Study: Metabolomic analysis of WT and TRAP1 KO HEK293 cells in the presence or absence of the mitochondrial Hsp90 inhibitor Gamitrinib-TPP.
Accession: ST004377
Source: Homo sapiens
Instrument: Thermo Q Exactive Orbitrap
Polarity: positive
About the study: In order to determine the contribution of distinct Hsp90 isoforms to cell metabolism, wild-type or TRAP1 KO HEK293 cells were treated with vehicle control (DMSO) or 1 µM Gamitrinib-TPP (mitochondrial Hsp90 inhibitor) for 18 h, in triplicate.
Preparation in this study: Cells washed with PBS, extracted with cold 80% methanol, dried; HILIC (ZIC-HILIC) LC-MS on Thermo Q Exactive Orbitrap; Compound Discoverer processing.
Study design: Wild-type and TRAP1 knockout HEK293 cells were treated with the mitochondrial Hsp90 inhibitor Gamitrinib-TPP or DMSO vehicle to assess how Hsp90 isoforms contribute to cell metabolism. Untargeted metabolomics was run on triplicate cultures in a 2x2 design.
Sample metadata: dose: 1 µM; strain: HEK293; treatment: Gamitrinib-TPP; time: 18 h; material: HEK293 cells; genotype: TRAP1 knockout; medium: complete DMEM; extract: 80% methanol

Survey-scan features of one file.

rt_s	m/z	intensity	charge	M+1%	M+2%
436	153.065	2.0e4	-	-	-
436	151.062	1.8e4	-	-	-
437	329.142	1.3e5	-	-	-
437	255.119	1.2e5	-	-	-
437	342.170	9.5e4	-	-	-
437	364.151	8.3e4	1	12	-
437	152.070	4.6e4	-	-	-
437	416.260	2.8e4	-	-	-
437	476.201	2.4e4	-	-	-
437	140.057	1.9e4	-	-	-
438	217.092	6.4e4	-	-	-
438	258.170	6.4e4	-	-	-
438	205.121	5.5e4	-	-	-
438	129.102	5.1e4	-	-	-
438	111.067	3.8e4	-	-	-
438	162.076	3.7e4	-	-	-
438	405.128	3.5e4	-	-	-
438	220.127	3.2e4	-	-	-
438	326.192	2.5e4	-	-	-
438	75.031	2.2e4	-	-	-
440	226.105	2.1e5	1	14	-
440	307.044	1.8e5	1	11	-
440	132.111	9.6e4	-	-	-
440	124.024	5.3e4	-	-	-
440	215.139	5.0e4	-	-	-
440	411.142	4.5e4	-	-	-
440	348.174	3.8e4	-	-	-
440	417.158	3.8e4	-	-	-
440	85.028	3.7e4	-	-	-
440	232.032	3.2e4	-	-	-
440	257.116	2.6e4	-	-	-
440	221.115	2.6e4	-	-	-
440	185.059	2.2e4	-	-	-
440	252.102	2.2e4	-	-	-
440	109.076	2.1e4	-	-	-
440	112.087	2.1e4	-	-	-
440	147.998	2.1e4	-	-	-
440	154.061	2.0e4	-	-	-
440	383.146	1.9e4	-	-	-
441	202.107	1.7e5	1	14	29
441	269.088	1.3e5	1	17	-
441	258.074	1.2e5	-	-	-
441	332.096	5.4e4	-	-	-
441	349.059	4.7e4	-	-	-
441	145.050	2.1e4	-	-	-
441	129.054	1.8e4	-	-	-
441	256.121	1.8e4	-	-	-
441	108.056	1.7e4	-	-	-
441	93.045	1.7e4	-	-	-
442	74.060	2.2e5	-	-	-
442	204.113	1.3e5	-	-	-
442	346.073	4.9e4	-	-	-
442	132.119	4.4e4	-	-	-
442	322.040	4.1e4	-	-	-
442	373.182	3.4e4	-	-	-
442	505.173	3.3e4	-	-	-
442	129.128	1.8e4	-	-	-
442	119.093	1.3e4	-	-	-
443	176.139	2.1e5	1	8	-
443	280.056	8.5e4	-	-	-
443	368.055	8.5e4	-	-	-
443	184.097	8.5e4	-	-	-
443	118.082	6.7e4	-	-	-
443	299.091	4.7e4	-	-	-
443	118.092	4.7e4	-	-	-
443	201.123	4.6e4	-	-	-
443	324.090	3.6e4	-	-	-
443	483.193	3.4e4	-	-	-
443	395.164	3.2e4	-	-	-
443	327.077	2.9e4	-	-	-
443	174.112	2.8e4	-	-	-
443	209.103	2.5e4	-	-	-
443	446.033	2.4e4	-	-	-
443	313.052	2.3e4	-	-	-
443	367.059	2.1e4	-	-	-
443	168.066	1.8e4	-	-	-
443	290.078	1.7e4	-	-	-
445	186.112	2.0e5	-	-	-
445	305.124	5.5e4	-	-	-
445	304.074	5.5e4	-	-	-
445	346.085	4.4e4	-	-	-
445	340.068	3.8e4	-	-	-
445	154.123	2.0e4	-	-	-
445	283.114	2.0e4	-	-	-
445	203.184	1.8e4	-	-	-
445	316.080	1.6e4	-	-	-
445	127.075	1.5e4	-	-	-
446	235.165	3.1e4	-	-	-
446	370.046	2.3e4	-	-	-
446	422.070	2.2e4	-	-	-
446	304.008	1.8e4	-	-	-
446	265.177	1.6e4	-	-	-
446	174.149	1.5e4	-	-	-
446	202.056	1.4e4	-	-	-
447	218.139	1.9e5	-	-	-
447	156.042	1.3e5	-	-	-
447	209.092	6.4e4	-	-	-
447	119.083	3.9e4	-	-	-
447	300.201	1.8e4	-	-	-
447	173.165	1.7e4	-	-	-
